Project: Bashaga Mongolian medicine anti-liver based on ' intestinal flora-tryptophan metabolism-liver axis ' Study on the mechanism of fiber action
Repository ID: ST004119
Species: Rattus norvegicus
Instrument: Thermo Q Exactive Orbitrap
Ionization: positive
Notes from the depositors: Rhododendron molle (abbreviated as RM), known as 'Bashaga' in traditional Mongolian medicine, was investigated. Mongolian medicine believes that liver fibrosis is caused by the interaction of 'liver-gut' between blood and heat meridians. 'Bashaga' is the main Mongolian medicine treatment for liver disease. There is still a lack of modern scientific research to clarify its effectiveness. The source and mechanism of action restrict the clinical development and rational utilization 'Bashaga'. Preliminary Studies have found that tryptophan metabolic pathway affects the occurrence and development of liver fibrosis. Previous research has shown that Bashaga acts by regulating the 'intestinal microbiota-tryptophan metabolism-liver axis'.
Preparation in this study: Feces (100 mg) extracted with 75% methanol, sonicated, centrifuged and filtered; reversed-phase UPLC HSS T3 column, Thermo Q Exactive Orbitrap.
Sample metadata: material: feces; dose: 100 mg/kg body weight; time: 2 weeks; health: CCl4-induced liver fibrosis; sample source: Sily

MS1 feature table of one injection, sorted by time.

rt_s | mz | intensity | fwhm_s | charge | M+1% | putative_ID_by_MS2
702 | 427.357 | 1.3e7 | 8 | 1 | 31 | C29H47O2+
707 | 362.305 | 4.2e6 | 9 | 1 | 27 | C23H40NO2+
709 | 403.357 | 5.1e6 | 9 | 1 | 24 | C27H47O2+
709 | 421.367 | 2.5e6 | 9 | - | - | C27H49O3+
711 | 445.367 | 6.1e6 | 19 | 1 | 36 | C29H49O3+
711 | 378.336 | 5.2e6 | 6 | 1 | 21 | C24H44NO2+
711 | 338.341 | 4.7e6 | 17 | 1 | 22 | C22H43NO [M+H]+
713 | 406.329 | 7.5e6 | 15 | 1 | 26 |
713 | 483.381 | 3.6e6 | 9 | 1 | 36 |
715 | 409.346 | 3.3e7 | 9 | 1 | 33 | C29H45O+
715 | 427.357 | 3.0e7 | 9 | 1 | 33 | C29H47O2+
715 | 413.341 | 3.5e6 | 11 | 1 | 28 | C28H45O2+
715 | 245.190 | 2.6e6 | 9 | 1 | 18 | C17H25O+
715 | 479.349 | 2.4e6 | 11 | 1 | 31 |
719 | 629.417 | 2.5e6 | 11 | 1 | 37 |
722 | 429.373 | 3.6e7 | 13 | - | - |
722 | 430.379 | 2.7e7 | 17 | 1 | 23 |
722 | 615.459 | 2.6e6 | 13 | 1 | 36 |
722 | 340.284 | 2.3e6 | 15 | 1 | 23 | C20H38NO3+
724 | 111.021 | 1.2e7 | 9 | - | - |
726 | 112.018 | 4.8e6 | 15 | - | - |
728 | 617.474 | 2.9e6 | 11 | 1 | 40 |
728 | 284.295 | 2.4e6 | 9 | - | - |
730 | 459.346 | 6.5e6 | 9 | 1 | 46 | C29H47O4+
730 | 482.337 | 2.4e6 | 9 | - | - |
734 | 432.277 | 4.1e6 | 9 | - | - |
734 | 417.253 | 2.9e6 | 6 | - | - |
737 | 433.284 | 1.9e7 | 6 | 1 | 29 |
737 | 139.988 | 1.3e7 | 17 | - | - |
737 | 346.310 | 3.6e6 | 6 | - | - |
739 | 131.163 | 1.1e7 | 9 | - | - |
745 | 111.021 | 1.5e7 | 21 | - | - |
745 | 131.162 | 1.2e7 | 11 | - | - |
747 | 465.370 | 1.0e7 | 9 | 1 | 35 |
747 | 407.367 | 7.0e6 | 9 | 1 | 33 | C30H47+
749 | 284.295 | 1.2e8 | 9 | 1 | 20 |
749 | 312.326 | 4.0e6 | 11 | 1 | 20 |
752 | 411.362 | 2.5e6 | 11 | 1 | 32 | C29H47O+
756 | 298.310 | 4.3e6 | 6 | 1 | 19 | C19H40NO+
760 | 107.967 | 3.3e6 | 34 | - | - |
762 | 112.018 | 9.3e6 | 34 | - | - |
762 | 310.310 | 7.2e6 | 9 | 1 | 26 |
762 | 110.020 | 5.0e6 | 13 | - | - |
767 | 139.988 | 1.9e7 | 30 | - | - |
769 | 425.378 | 3.3e6 | 11 | 1 | 33 | C30H49O+
775 | 131.163 | 1.4e7 | 9 | - | - |
